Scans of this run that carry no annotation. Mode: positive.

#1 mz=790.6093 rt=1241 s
#m/z (Th)	Rel. Int.
184.073	1000
185.077	413
186.077	424
187.081	98

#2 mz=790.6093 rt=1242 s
#m/z (Th)	Rel. Int.
184.003	1000
185.025	430
186.017	468
187.059	110

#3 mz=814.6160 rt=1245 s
#m/z (Th)	Rel. Int.
183.998	1000
184.996	231
185.995	69
502.301	56
506.278	48
796.470	44

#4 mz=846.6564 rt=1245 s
#m/z (Th)	Rel. Int.
184.022	1000
502.385	51
663.452	106
786.698	60
787.543	516
788.666	258
808.586	421
809.472	52

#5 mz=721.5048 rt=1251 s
#m/z (Th)	Rel. Int.
184.110	963
362.386	49
581.720	46
597.675	65
663.486	1000
664.395	97
679.522	45
705.517	171

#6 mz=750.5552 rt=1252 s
#m/z (Th)	Rel. Int.
184.073	1000
185.076	248
186.076	58
308.270	40
361.274	90
390.277	161
440.192	41
495.238	51

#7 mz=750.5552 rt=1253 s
#m/z (Th)	Rel. Int.
184.074	268
185.078	44
361.273	83
364.332	69
390.224	1000
392.245	137
609.521	64
625.643	117
626.671	130
663.449	151
732.622	120

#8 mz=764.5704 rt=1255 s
#m/z (Th)	Rel. Int.
102.127	1000
184.073	104

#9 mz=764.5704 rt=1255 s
#m/z (Th)	Rel. Int.
184.074	103
361.361	206
378.288	518
387.264	211
404.234	1000
623.548	61
663.492	230
665.487	47
746.515	257

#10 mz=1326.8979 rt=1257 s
#m/z (Th)	Rel. Int.
383.191	42
439.224	42
495.255	320
496.286	150
551.286	198
552.321	169
607.356	314
608.398	260
663.442	1000
664.462	876

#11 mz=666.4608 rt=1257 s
#m/z (Th)	Rel. Int.
440.204	107
441.209	210
442.211	135
495.243	73
496.270	343
497.272	962
498.275	1000
552.332	73
553.335	439
554.338	685
610.401	156

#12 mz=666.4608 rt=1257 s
#m/z (Th)	Rel. Int.
553.405	101
554.391	137
608.651	49
609.553	375
610.406	1000

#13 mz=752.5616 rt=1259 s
#m/z (Th)	Rel. Int.
361.422	41
362.380	50
363.353	120
364.327	87
390.293	1000
391.317	674
392.383	106
611.638	528
627.655	51
664.531	60
708.644	47
733.723	174
734.667	137

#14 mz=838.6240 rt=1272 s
#m/z (Th)	Rel. Int.
184.028	1000
185.023	111
778.531	238
779.542	52

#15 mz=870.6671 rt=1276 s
#m/z (Th)	Rel. Int.
184.073	1000

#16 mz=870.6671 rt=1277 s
#m/z (Th)	Rel. Int.
184.085	58
810.543	54
811.575	374
812.697	1000
834.530	48
851.520	52
852.695	60

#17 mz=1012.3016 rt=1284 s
#m/z (Th)	Rel. Int.
147.065	88
149.045	190
207.032	96
221.084	125
223.063	125
225.043	118
237.079	749
266.999	349
281.051	515
285.009	297
299.061	204
311.099	46
341.017	732
355.070	1000
359.028	284
415.036	81
429.088	107

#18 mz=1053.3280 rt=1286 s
#m/z (Th)	Rel. Int.
311.335	180
360.018	157
496.416	377
569.665	240
601.696	162
629.447	477
705.340	159
769.693	175
794.833	190
795.803	215
796.589	192
812.926	296
817.632	193
819.863	383
823.767	267
852.873	188
854.974	169
860.792	347
869.947	178
875.595	230
876.657	354
891.590	410
911.393	212
922.711	263
935.065	289
959.665	197
965.085	218
965.770	206
968.121	838
976.648	346
993.592	474
994.569	1000
1014.638	202
1016.677	205
1034.849	270
1035.779	321

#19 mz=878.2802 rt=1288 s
#m/z (Th)	Rel. Int.
237.074	205
607.140	72
828.329	102
829.245	1000

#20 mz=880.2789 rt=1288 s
#m/z (Th)	Rel. Int.
163.060	51
237.079	1000
238.080	269
239.076	224
311.098	59

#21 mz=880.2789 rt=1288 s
#m/z (Th)	Rel. Int.
237.067	139
238.044	47
609.170	45
830.374	229
831.247	1000

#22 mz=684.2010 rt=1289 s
#m/z (Th)	Rel. Int.
147.066	117
149.045	198
207.033	122
221.085	414
223.064	56
225.043	174
239.095	71
266.999	117
281.051	178
285.010	106
299.062	77
341.018	1000
355.071	547
359.029	405
400.985	152
429.089	325
475.004	62

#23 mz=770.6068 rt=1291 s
#m/z (Th)	Rel. Int.
184.038	1000
502.320	101
629.534	873

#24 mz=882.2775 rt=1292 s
#m/z (Th)	Rel. Int.
163.060	56
237.079	1000
238.080	412
239.076	574
240.077	103
311.098	43

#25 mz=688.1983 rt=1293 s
#m/z (Th)	Rel. Int.
147.066	198
149.045	298
150.044	82
151.042	91
207.033	137
208.033	72
209.029	96
221.084	414
222.085	210
223.081	261
225.044	171
226.043	87
227.039	125
268.996	121
281.051	124
282.052	87
283.049	137
287.007	111
341.017	388
342.018	497
343.015	1000
344.016	453
345.014	246
355.070	192
356.070	238
357.068	455
358.068	231
359.033	178
360.029	213
361.026	425
362.027	221
363.024	124
402.983	114
431.087	193
432.087	137
433.085	105

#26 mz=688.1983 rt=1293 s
#m/z (Th)	Rel. Int.
341.086	60
342.010	64
343.003	157
343.975	87
344.990	62
355.077	75
356.059	92
357.027	213
358.039	110
359.033	81
429.069	179
430.125	385
431.068	1000
432.040	744
433.013	675

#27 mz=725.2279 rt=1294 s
#m/z (Th)	Rel. Int.
250.301	55
264.219	52
386.286	88
544.586	108
545.572	52
583.596	47
681.523	1000
682.488	412

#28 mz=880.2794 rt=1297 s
#m/z (Th)	Rel. Int.
163.060	41
207.069	41
237.079	1000
238.080	252
239.076	209
311.098	46

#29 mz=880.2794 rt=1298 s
#m/z (Th)	Rel. Int.
237.041	157
239.039	45
609.238	52
830.387	153
831.234	1000

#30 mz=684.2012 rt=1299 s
#m/z (Th)	Rel. Int.
147.066	124
149.045	191
207.032	116
221.084	403
223.063	53
225.043	164
239.095	73
266.999	107
281.051	171
285.010	110
299.062	74
341.018	1000
355.070	548
359.028	413
400.984	145
429.088	317
475.003	58

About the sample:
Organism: Homo sapiens
Preparation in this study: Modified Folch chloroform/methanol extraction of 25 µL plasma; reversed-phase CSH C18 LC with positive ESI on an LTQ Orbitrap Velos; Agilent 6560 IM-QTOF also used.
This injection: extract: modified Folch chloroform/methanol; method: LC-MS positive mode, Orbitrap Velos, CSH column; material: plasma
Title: From prevention to disease perturbations: A multi-omic assessment of exercise and myocardial infarctions
